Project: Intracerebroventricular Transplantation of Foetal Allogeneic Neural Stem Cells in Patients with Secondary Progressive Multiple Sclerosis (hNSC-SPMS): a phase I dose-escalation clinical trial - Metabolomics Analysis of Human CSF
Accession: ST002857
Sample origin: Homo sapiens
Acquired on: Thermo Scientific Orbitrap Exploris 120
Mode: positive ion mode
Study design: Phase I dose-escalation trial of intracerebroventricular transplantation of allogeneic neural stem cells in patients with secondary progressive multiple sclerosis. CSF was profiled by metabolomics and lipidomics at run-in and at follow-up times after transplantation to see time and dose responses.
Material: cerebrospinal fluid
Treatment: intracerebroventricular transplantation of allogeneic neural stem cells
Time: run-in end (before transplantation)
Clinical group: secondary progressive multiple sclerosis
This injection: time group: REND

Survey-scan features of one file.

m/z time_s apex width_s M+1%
522.1363 230 1.4e5 15 -
113.5184 230 1.4e5 2 -
595.1378 230 1.2e5 2 -
181.9960 230 3.2e5 7 -
279.9002 230 1.5e5 4 -
115.5271 230 1.5e5 1 -
104.0084 230 1.4e5 3 -
238.4626 230 1.3e5 4 -
260.0271 230 1.1e5 3 -
131.0351 231 6.6e5 2 -
125.5356 231 2.5e5 4 -
251.9346 231 2.2e5 4 -
611.1688 231 1.5e5 7 -
110.0034 231 1.3e5 3 -
160.0055 231 1.3e5 3 -
111.5302 231 8.1e4 2 -
296.0380 231 6.2e5 5 -
138.4800 231 3.5e5 4 -
96.5150 231 3.1e5 3 -
168.9987 231 3.1e5 5 -
184.9893 231 1.9e5 2 -
164.9939 231 1.5e5 2 -
160.9648 231 1.4e5 4 -
133.0328 231 1.3e5 2 -
154.9670 231 4.8e5 5 -
137.0375 231 4.4e5 3 -
125.9643 231 3.0e5 6 -
595.1558 231 2.1e5 17 -
172.9905 231 1.4e5 5 -
102.1279 231 9.8e4 20 -
104.0306 231 9.6e4 2 -
173.0301 231 4.7e5 11 -
165.9829 231 3.5e5 2 -
69.4952 231 1.7e5 2 -
668.1776 231 1.5e5 15 -
221.9940 231 1.0e5 2 -
150.9958 232 2.7e5 5 -
132.0037 232 2.5e5 13 -
702.2141 232 1.1e5 10 -
138.9801 232 9.5e4 2 -
411.0938 232 9.3e4 2 -
303.2531 232 9.0e4 4 -
115.9642 232 7.1e5 8 -
247.4678 232 2.5e5 5 -
90.5099 232 1.4e5 1 -
182.9619 232 1.3e5 3 -
224.4649 232 1.2e5 1 -
539.1469 232 8.7e4 2 -
193.9891 232 2.0e5 6 -
84.0809 233 1.6e5 9 -
955.2642 233 3.1e5 4 -
786.5116 233 1.1e5 4 -
140.0683 233 2.3e5 14 -
891.6470 233 4.1e5 3 -
954.1210 233 3.4e5 2 -
786.7474 233 2.8e5 2 -
890.3122 233 2.4e5 2 -
890.5125 233 2.2e5 6 -
836.2315 233 2.2e5 3 -
953.9054 233 1.8e5 2 -
131.9299 233 1.7e5 4 -
955.1206 234 4.1e5 3 -
555.1763 234 3.2e5 34 -
953.9775 234 3.2e5 1 -
150.0142 234 2.9e5 15 -
955.0499 234 2.5e5 4 -
835.9805 234 2.5e5 1 -
891.8468 234 2.3e5 2 -
836.1670 234 2.2e5 2 -
610.1846 234 7.9e4 10 -
174.9534 234 4.5e5 4 -
954.0497 234 2.1e5 2 -
835.1067 234 1.9e5 4 -
786.8666 234 1.8e5 3 -
835.9192 234 4.2e5 3 -
891.5794 234 4.2e5 2 -
318.8866 234 3.1e5 5 -
891.7793 234 3.0e5 2 -
835.0450 234 2.7e5 4 82
835.7946 234 2.7e5 1 -
785.7472 234 2.4e5 1 -
213.9829 234 2.0e5 3 -
954.3376 234 1.8e5 4 -
165.9941 234 1.0e5 8 -
170.9610 234 1.0e5 2 -
890.4471 234 2.9e5 3 82
890.6476 234 2.8e5 5 -
835.6669 234 2.4e5 2 -
891.3790 234 2.4e5 4 -
891.9139 234 1.6e5 2 -
369.3516 234 1.0e5 5 -
954.9058 235 2.2e5 4 -
174.9567 235 9.7e4 2 -
282.9104 235 2.9e5 4 -
785.8072 235 2.3e5 2 -
448.1166 235 1.3e5 24 -
830.3557 235 1.2e5 2 -
894.1801 235 1.2e5 2 -
834.9814 235 1.9e5 5 -
872.3723 235 1.2e5 2 -
890.5805 236 2.7e5 2 -
631.1929 236 1.1e5 4 -
539.1465 236 7.9e4 13 -
955.4785 236 1.5e5 5 -
120.0256 236 9.0e4 3 -
891.7807 236 1.9e5 1 -
836.1692 236 1.6e5 1 -
834.7937 236 1.6e5 2 -
199.0294 236 1.2e5 18 -
110.0088 236 1.1e5 5 -
669.1753 236 8.1e4 23 -
191.0013 236 7.2e4 2 -
78.9990 237 8.5e4 4 -
90.9768 237 6.4e4 2 -
955.1918 237 3.9e5 4 -
556.1727 237 1.8e5 41 39
836.1061 237 2.2e5 5 -
108.5177 237 1.0e5 6 -
741.1957 237 7.4e4 5 -
304.8945 237 7.0e4 3 -
891.4455 237 1.9e5 5 -
147.9837 237 6.0e4 6 -
112.5197 238 3.1e5 2 -
145.0353 238 2.7e5 24 -
96.0110 238 5.7e4 5 -
953.9059 238 2.9e5 2 -
93.0042 238 1.5e5 17 -
114.5166 238 1.0e5 10 -
707.1692 238 5.9e4 3 -
954.9769 238 1.4e5 4 -
835.1064 238 1.0e5 2 -
536.1655 238 7.3e4 22 -
140.9513 238 5.0e4 4 -
103.9556 238 5.0e4 1 -
955.1921 238 2.1e5 1 -
834.9827 239 1.7e5 2 -
785.8076 239 1.3e5 4 -
247.9434 239 5.1e4 6 -
955.4047 239 1.2e5 3 -
142.9614 239 6.2e4 2 -
191.0013 239 6.0e4 2 -
113.5175 239 1.8e5 12 -
891.3099 239 1.1e5 1 -
890.2464 239 1.1e5 2 -
103.0086 239 5.9e4 11 -
155.9746 239 5.0e4 6 -
954.0492 240 9.4e4 4 -
786.9228 240 7.2e4 1 -
87.0918 240 5.5e4 14 -
953.9775 240 1.2e5 2 -
501.0868 240 7.2e4 7 -
955.5498 240 4.9e4 3 -
112.5197 240 2.2e5 2 -
834.8580 240 1.0e5 3 -
94.0033 240 9.9e4 11 -
835.6693 240 9.2e4 3 -
411.0938 240 7.8e4 21 -
891.9126 241 8.9e4 2 -
838.6342 241 5.3e4 3 -
333.0474 241 6.3e4 3 -
835.9811 242 9.4e4 2 -
82.0223 242 4.7e4 6 -
836.0448 242 9.3e4 1 -
707.1698 242 5.5e4 6 -
221.0346 242 4.7e4 7 -
153.9933 242 4.6e4 6 -
112.5197 243 1.7e5 2 -
201.9835 243 5.8e4 14 -
249.9573 243 4.8e4 8 -
340.2847 243 5.5e4 9 -
304.8914 244 5.0e4 13 -
102.0096 244 1.1e5 16 -
74.0600 244 6.4e4 8 -
104.0305 244 5.3e4 2 -
112.5194 245 1.5e5 1 -
83.0388 246 4.8e4 9 -
112.5197 247 1.4e5 4 -
276.8967 247 5.4e4 15 -
114.0173 247 1.1e5 5 -
197.9925 248 5.1e4 15 -
227.9828 249 9.1e4 19 -
173.9886 249 6.2e4 16 -
112.5196 249 1.2e5 3 -
217.9985 250 4.7e4 20 -
112.5197 251 1.1e5 4 -
116.9621 255 6.2e4 21 -
112.5198 260 7.6e4 11 -
110.5219 270 1.4e5 5 -
99.0138 275 2.5e5 3 -
90.0085 275 1.2e5 9 -
99.0138 276 2.2e5 3 -
110.5219 280 9.3e4 3 -
99.0138 281 2.3e5 4 -
110.5218 283 7.3e4 3 -
99.0138 284 2.0e5 1 -
90.0084 285 1.0e5 2 -
110.5219 287 6.3e4 4 -
90.0084 288 8.5e4 2 -
99.0139 289 2.1e5 11 -
90.0085 290 9.4e4 2 -
110.5217 291 5.7e4 2 -
110.5219 293 5.6e4 6 -
90.0084 293 9.7e4 2 -
